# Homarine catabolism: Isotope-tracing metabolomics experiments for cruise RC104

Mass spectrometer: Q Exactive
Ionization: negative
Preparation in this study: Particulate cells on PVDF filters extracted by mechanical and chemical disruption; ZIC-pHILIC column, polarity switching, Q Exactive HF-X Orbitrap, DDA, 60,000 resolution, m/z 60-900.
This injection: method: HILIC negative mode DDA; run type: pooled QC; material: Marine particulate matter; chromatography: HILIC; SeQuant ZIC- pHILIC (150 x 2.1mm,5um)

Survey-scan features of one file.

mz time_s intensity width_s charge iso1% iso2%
146.0712 542 4.1e4 28 - - -
149.0457 542 4.1e4 21 - - -
175.0616 542 3.9e4 14 - - -
108.0190 542 3.8e4 14 - - -
96.0553 542 3.7e4 14 - - -
177.0772 542 3.7e4 6 - - -
108.0554 542 3.6e4 5 - - -
180.8411 542 3.5e4 25 - - -
93.0080 542 3.5e4 7 - - -
144.0555 542 3.3e4 24 - - -
111.0187 542 3.3e4 7 - - -
76.9867 542 2.8e4 10 - - -
173.0822 542 2.8e4 28 - - -
78.9303 542 2.6e4 16 - - -
189.0772 542 2.5e4 20 - - -
138.0185 542 2.2e4 15 - - -
141.0657 542 2.0e4 12 - - -
304.7288 542 1.5e4 10 - - -
264.7361 543 1.1e5 11 1 16 32
262.7382 543 1.0e5 13 - - -
61.0168 543 8.4e4 11 - - -
205.9000 543 7.1e4 17 - - -
136.9082 543 5.6e4 48 - - -
162.8398 543 5.6e4 23 - - -
307.6771 543 5.2e4 45 - - -
457.8663 543 5.0e4 13 - - -
470.8610 543 3.2e4 9 - - -
379.6001 543 3.2e4 21 - - -
245.8075 543 3.1e4 11 - - -
202.8199 543 2.8e4 29 - - -
297.6863 543 2.1e4 12 - - -
453.8705 543 1.6e4 13 - - -
139.9743 543 1.3e4 16 - - -
373.6061 544 1.2e5 31 - - -
218.8952 544 6.4e4 33 - - -
233.9314 544 5.9e4 23 - - -
260.7402 544 3.9e4 9 - - -
178.8431 544 3.5e4 20 - - -
203.9020 544 3.4e4 14 - - -
371.6084 544 3.2e4 21 - - -
240.8147 544 1.8e4 11 - - -
332.8823 544 1.5e4 12 - - -
160.8419 546 9.7e4 26 - - -
358.8729 546 4.8e4 33 - - -
459.8644 546 4.7e4 12 - - -
393.6639 546 3.6e4 35 - - -
387.6703 546 3.1e4 18 - - -
231.9335 546 3.0e4 13 - - -
198.8241 546 2.9e4 26 - - -
74.0234 546 2.3e4 43 - - -
123.6748 546 1.3e4 21 - - -
389.6680 547 9.0e4 30 - - -
194.8991 547 4.2e4 46 - - -
455.8683 547 4.1e4 13 - - -
61.0140 547 2.8e4 46 - - -
258.8129 547 2.5e4 29 - - -
61.0037 547 2.3e4 24 - - -
330.8841 547 1.8e4 11 - - -
215.0819 547 1.6e4 35 - - -
391.6660 548 1.0e5 24 - - -
196.8969 548 5.1e4 53 - - -
216.8973 548 3.8e4 25 - - -
80.9020 548 3.1e4 56 - - -
208.1097 548 3.0e4 40 - - -
61.0256 548 3.0e4 18 - - -
87.0073 548 1.6e4 7 - - -
226.7602 549 9.4e4 54 - - -
80.9638 549 7.5e4 228 - - -
116.0704 549 7.3e4 24 - - -
308.6757 549 6.7e4 52 - - -
158.8439 549 6.3e4 17 - - -
151.0250 549 6.0e4 15 - - -
356.8749 549 4.1e4 25 - - -
220.8932 549 3.1e4 24 - - -
300.6844 551 6.2e4 13 - - -
61.0362 551 5.4e4 10 - - -
171.8467 551 3.3e4 21 - - -
79.0990 551 1.6e4 21 - - -
154.0862 551 1.5e4 25 - - -
212.8743 552 5.8e4 43 - - -
138.9061 552 5.4e4 24 - - -
125.0342 552 4.9e4 13 - - -
211.2783 552 4.9e4 18 - - -
61.0261 553 1.9e4 10 - - -
169.0972 553 1.9e4 8 - - -
93.0163 553 1.5e4 16 - - -
298.8055 553 1.3e4 15 - - -
200.8220 554 4.2e4 28 - - -
235.9295 554 2.6e4 25 - - -
194.9810 554 2.5e4 37 - - -
63.9912 554 2.0e4 16 - - -
61.0168 555 5.4e4 16 - - -
94.9628 555 1.5e4 10 - - -
96.9760 557 7.5e4 96 - - -
78.9131 557 4.6e4 42 - - -
252.8900 557 2.7e4 29 - - -
156.0043 557 2.6e4 9 - - -
135.0550 557 2.0e4 16 - - -
142.9619 557 1.7e4 8 - - -
101.0342 557 1.6e4 56 - - -
133.0394 557 1.4e4 15 - - -
92.0240 558 1.1e5 5 - - -
134.0347 558 7.6e4 5 - - -
121.0506 558 7.4e4 7 - - -
110.0346 558 6.5e4 5 - - -
120.0554 558 6.2e4 17 - - -
111.0186 558 5.0e4 9 - - -
107.0237 558 4.9e4 16 - - -
159.0662 558 4.1e4 15 - - -
134.0711 558 3.9e4 8 - - -
96.0553 558 3.8e4 14 - - -
65.9972 558 3.7e4 8 - - -
94.9124 558 3.7e4 8 - - -
125.0343 558 3.5e4 13 - - -
175.0615 558 3.0e4 19 - - -
189.0772 558 2.9e4 15 - - -
254.8816 558 2.6e4 49 - - -
96.0077 558 1.7e4 9 - - -
123.6299 558 1.4e4 44 - - -
90.0083 560 2.7e4 10 - - -
117.0187 560 1.5e4 9 - - -
163.8954 560 1.3e4 14 - - -
141.0002 561 7.6e4 76 - - -
300.6839 561 7.1e4 10 - - -
91.0207 561 5.6e4 46 - - -
138.9061 561 4.8e4 19 - - -
80.9291 561 2.1e4 13 - - -
172.0619 561 1.7e4 36 - - -
112.9842 561 1.7e4 35 - - -
123.6738 561 1.6e4 11 - - -
173.0459 561 1.5e4 29 - - -
240.8147 561 1.3e4 11 - - -
297.6864 562 2.5e4 13 - - -
212.0254 562 2.0e4 64 - - -
165.8934 562 1.3e4 6 - - -
95.9788 563 1.0e5 496 - - -
131.0350 563 6.9e4 9 - - -
80.9200 563 6.1e4 39 - - -
153.0658 563 2.3e4 13 - - -
239.1395 563 1.9e4 45 - - -
119.0237 563 1.8e4 19 - - -
112.0391 563 1.8e4 8 - - -
152.0454 563 1.8e4 18 - - -
61.0166 564 5.4e4 8 - - -
310.6739 564 2.0e4 30 - - -
169.8485 567 7.5e4 48 - - -
103.9975 567 5.3e4 120 - - -
155.9992 567 3.3e4 19 - - -
121.0281 567 2.9e4 22 - - -
151.0600 567 2.9e4 15 - - -
236.8898 567 2.4e4 29 - - -
206.1622 567 1.8e4 11 - - -
123.6521 567 1.5e4 41 - - -
78.9219 568 4.6e4 39 - - -
174.9734 568 1.9e4 12 - - -
142.9619 568 1.7e4 9 - - -
160.8482 570 1.4e4 15 - - -
300.6846 571 6.1e4 22 - - -
211.2784 571 4.7e4 15 - - -
61.0255 571 2.3e4 25 - - -
212.1227 571 2.1e4 60 - - -
277.7574 572 1.1e5 5 - - -
103.9188 572 8.0e4 7 - - -
61.0166 572 6.6e4 10 - - -
106.9423 572 6.2e4 6 - - -
118.0033 572 3.1e4 5 - - -
90.9322 572 2.9e4 18 - - -
290.6948 572 2.5e4 40 - - -
282.0839 572 2.1e4 20 - - -
146.0964 572 1.6e4 42 - - -
191.9747 573 4.1e4 20 - - -
171.1380 573 2.4e4 26 - - -
234.8919 573 2.0e4 51 - - -
121.0031 573 1.9e4 14 - - -
96.9834 573 1.7e4 54 - - -
123.6758 573 1.3e4 39 - - -
254.8878 575 3.7e4 26 - - -
167.0566 575 1.9e4 12 - - -
63.9912 575 1.7e4 23 - - -
115.0387 575 1.6e4 19 - - -
123.6534 575 1.5e4 58 - - -
133.9839 576 8.6e4 47 - - -
108.0190 576 3.6e4 28 - - -
94.9628 576 2.1e4 23 - - -
293.6911 576 1.9e4 40 - - -
78.9304 576 1.9e4 32 - - -
172.0456 576 1.3e4 11 - - -
61.0363 577 2.7e4 21 - - -
90.0084 577 1.9e4 8 - - -
153.9980 577 1.3e4 31 - - -
148.9607 578 7.4e4 48 - - -
331.6547 578 3.5e4 10 - - -
94.9124 578 2.6e4 31 - - -
198.9553 578 2.5e4 39 - - -
333.6523 578 2.3e4 6 - - -
157.0507 578 2.3e4 8 - - -
96.0077 578 1.9e4 19 - - -
211.9114 578 1.9e4 8 - - -
221.1539 578 1.6e4 18 - - -
135.0551 578 1.4e4 9 - - -
134.9806 579 8.7e4 52 1 16 -
190.9740 579 7.2e4 42 - - -
212.0170 579 3.9e4 50 - - -
329.6567 579 3.7e4 9 - - -
212.1326 579 3.0e4 8 - - -
206.9517 579 2.9e4 12 - - -
61.0033 579 2.3e4 10 - - -
116.9582 579 1.4e4 36 - - -
150.9583 579 1.3e4 10 - - -
80.9108 581 6.4e4 43 - - -
287.7049 581 4.8e4 7 - - -
285.7073 581 4.3e4 7 - - -
125.8990 581 2.6e4 8 - - -
256.9461 581 1.8e4 40 - - -
141.9651 581 1.4e4 28 - - -
212.0546 582 1.0e5 42 - - -
123.9008 582 4.6e4 21 - - -
62.9928 582 1.7e4 45 - - -
241.7573 583 8.4e4 10 - - -
257.7332 583 7.9e4 15 - - -
259.7311 583 6.4e4 16 - - -
243.7546 583 5.4e4 11 - - -
211.2787 583 4.7e4 9 - - -
212.0938 585 1.1e5 48 - - -
61.0168 585 6.3e4 6 - - -
239.7599 585 5.2e4 11 - - -
254.7337 585 3.5e4 16 - - -
261.7290 585 2.8e4 15 - - -
74.0234 585 2.1e4 62 - - -
101.0342 585 2.0e4 15 - - -
154.0863 585 1.8e4 31 - - -
190.9420 585 1.7e4 16 - - -
260.7300 586 6.6e4 14 - - -
255.7352 586 2.8e4 16 - - -
258.7326 587 5.0e4 18 - - -
262.7279 587 3.6e4 12 - - -
152.9466 587 3.3e4 34 - - -
245.7518 587 2.2e4 15 - - -
256.7347 587 2.2e4 16 - - -
264.7259 587 2.1e4 7 - - -
212.8654 587 1.3e4 10 - - -
61.1148 588 1.0e5 16 - - -
298.6866 588 3.7e4 8 - - -
96.9104 588 3.2e4 6 - - -
208.9403 588 2.6e4 16 - - -
214.8629 588 1.5e4 15 - - -
180.8117 589 5.7e4 19 - - -
296.6882 589 4.5e4 9 - - -
182.8096 589 1.8e4 21 - - -
94.9917 589 1.7e4 54 - - -
210.9378 589 1.5e4 17 - - -
158.0071 592 5.1e4 19 - - -
216.7798 592 3.8e4 17 - - -
214.7824 592 3.5e4 17 - - -
212.0179 592 3.2e4 26 - - -
212.7850 592 3.0e4 12 - - -
98.9725 592 2.1e4 15 - - -
228.8769 592 2.1e4 11 - - -
65.0132 593 1.0e5 5 - - -
130.0398 593 8.3e4 5 - - -
131.0351 593 8.1e4 5 - - -
134.0347 593 8.0e4 9 - - -
68.0128 593 7.2e4 9 - - -
133.0507 593 6.7e4 5 - - -
107.0431 593 6.5e4 5 - - -
107.0237 593 6.0e4 10 - - -
122.0347 593 5.9e4 5 - - -
95.0237 593 5.8e4 6 - - -
147.0664 593 5.7e4 5 - - -
66.0084 593 5.4e4 5 - - -
159.0663 593 5.3e4 5 - - -
157.0509 593 5.1e4 11 - - -
108.0190 593 3.8e4 7 - - -
215.7806 593 3.0e4 15 - - -
121.0394 593 2.8e4 25 - - -
116.0241 593 2.6e4 30 - - -
173.0459 593 2.1e4 10 - - -
113.0344 593 2.1e4 11 - - -
164.0455 593 1.5e4 16 - - -
158.8456 594 9.9e4 22 - - -
201.8013 594 9.4e4 15 - - -
166.8321 594 5.5e4 6 - - -
213.7832 594 4.9e4 20 - - -
187.8601 594 4.3e4 6 - - -
193.8147 594 3.8e4 15 - - -
210.7830 594 3.8e4 13 - - -
211.2790 594 3.5e4 15 - - -
189.8571 594 3.4e4 7 - - -
211.7857 594 3.3e4 13 - - -
202.7954 594 2.9e4 11 - - -
96.9530 594 1.9e4 11 - - -
226.8790 594 1.8e4 17 - - -
177.8438 594 1.8e4 19 - - -
294.6901 594 1.7e4 9 - - -
179.8408 594 1.7e4 17 - - -
61.9920 594 1.6e4 19 - - -
231.9335 594 1.4e4 14 - - -
61.1150 596 9.0e4 7 - - -
187.0967 596 4.1e4 18 - - -
235.9295 596 1.3e4 15 - - -
199.8597 597 5.2e4 19 - - -
253.0925 597 3.7e4 16 - - -
216.8973 597 2.1e4 22 - - -
76.9576 597 1.8e4 11 - - -
165.8934 597 1.6e4 10 - - -
252.8835 597 1.5e4 17 - - -
61.0256 597 1.4e4 19 - - -
206.1622 597 1.3e4 12 - - -
201.8577 598 6.8e4 17 - - -
61.0168 598 4.8e4 10 - - -
164.8382 598 3.5e4 9 - - -
252.7391 598 3.4e4 15 - - -
205.9000 598 3.3e4 20 - - -
186.9237 598 2.5e4 18 - - -
80.9203 598 2.5e4 12 - - -
254.7369 598 2.1e4 18 - - -
226.9065 599 2.2e4 21 - - -
169.8342 599 2.1e4 4 - - -
145.0508 601 6.7e4 6 - - -
222.7835 601 2.2e4 13 - - -
174.8264 601 2.2e4 39 - - -
173.0823 601 2.1e4 6 - - -
116.8921 601 1.9e4 14 - - -
218.7772 601 1.4e4 16 - - -
74.9606 602 3.3e4 35 - - -
154.8744 602 3.2e4 31 - - -
208.7888 602 3.1e4 18 - - -
171.8301 602 2.9e4 19 - - -
156.8723 602 2.9e4 24 - - -
228.9037 602 2.5e4 19 - - -
136.8763 603 6.5e4 32 - - -
206.7912 603 3.5e4 17 - - -
203.8549 603 2.9e4 20 - - -
180.0656 603 2.7e4 28 - - -
171.9134 603 1.6e4 22 - - -
101.0230 603 1.6e4 36 - - -
115.0387 603 1.3e4 13 - - -
199.1694 603 1.3e4 14 - - -
92.0240 604 1.2e5 9 - - -
169.8325 604 1.0e5 89 - - -
145.0508 604 8.6e4 5 - - -
164.8382 604 7.4e4 6 - - -
138.8744 604 7.0e4 32 - - -
218.7882 604 6.1e4 16 - - -
220.7858 604 4.9e4 16 - - -
163.0615 604 4.5e4 10 - - -
110.0346 604 4.0e4 7 - - -
65.9972 604 2.9e4 21 - - -
175.0616 604 2.6e4 18 - - -
96.9623 604 2.4e4 17 - - -
96.0553 604 2.2e4 19 - - -
216.0983 604 2.2e4 50 - - -
63.9912 604 2.1e4 13 - - -
172.8311 604 1.7e4 21 - - -
153.8675 604 1.7e4 26 - - -
210.7859 604 1.3e4 7 - - -
216.7904 606 3.0e4 17 - - -
158.8695 606 1.8e4 23 - - -
217.0292 606 1.6e4 17 - - -
178.8329 607 6.3e4 21 - - -
215.0319 607 4.0e4 16 - - -
114.8942 607 2.2e4 21 - - -
215.7808 607 1.7e4 8 - - -
203.9019 607 1.4e4 27 - - -
116.8922 608 3.1e4 16 - - -
167.8357 609 1.1e5 92 - - -
61.0257 609 2.2e4 67 - - -
270.7588 609 2.0e4 11 - - -
168.8311 609 1.6e4 32 - - -
136.8619 610 1.1e5 34 - - -
171.8305 610 3.5e4 25 - - -
140.8713 610 2.5e4 36 - - -
210.8395 610 2.2e4 17 - - -
210.9310 610 2.1e4 31 - - -
312.9080 611 4.2e4 24 - - -
108.9005 611 2.5e4 17 - - -
223.8151 611 1.7e4 25 - - -
96.9759 613 3.7e4 20 - - -
214.9445 613 3.3e4 22 - - -
164.9355 613 1.9e4 13 - - -
71.0125 613 1.7e4 21 - - -
157.8618 613 1.6e4 12 - - -
118.9504 613 1.4e4 11 - - -
61.9980 614 3.0e4 48 - - -
228.0693 614 2.5e4 14 - - -
258.9207 614 2.3e4 25 - - -
227.8091 614 2.1e4 25 - - -
87.9711 614 1.5e4 10 - - -
61.0050 614 1.3e4 9 - - -
92.0240 615 1.0e5 11 - - -
122.0347 615 8.2e4 12 - - -
130.0398 615 8.1e4 11 - - -
93.0080 615 8.0e4 6 - - -
120.0554 615 7.7e4 11 - - -
121.0507 615 7.6e4 12 - - -
134.0347 615 7.3e4 13 - - -
163.0615 615 7.1e4 15 - - -
133.0507 615 6.9e4 22 - - -
105.0445 615 6.5e4 6 - - -
118.0397 615 6.5e4 8 - - -
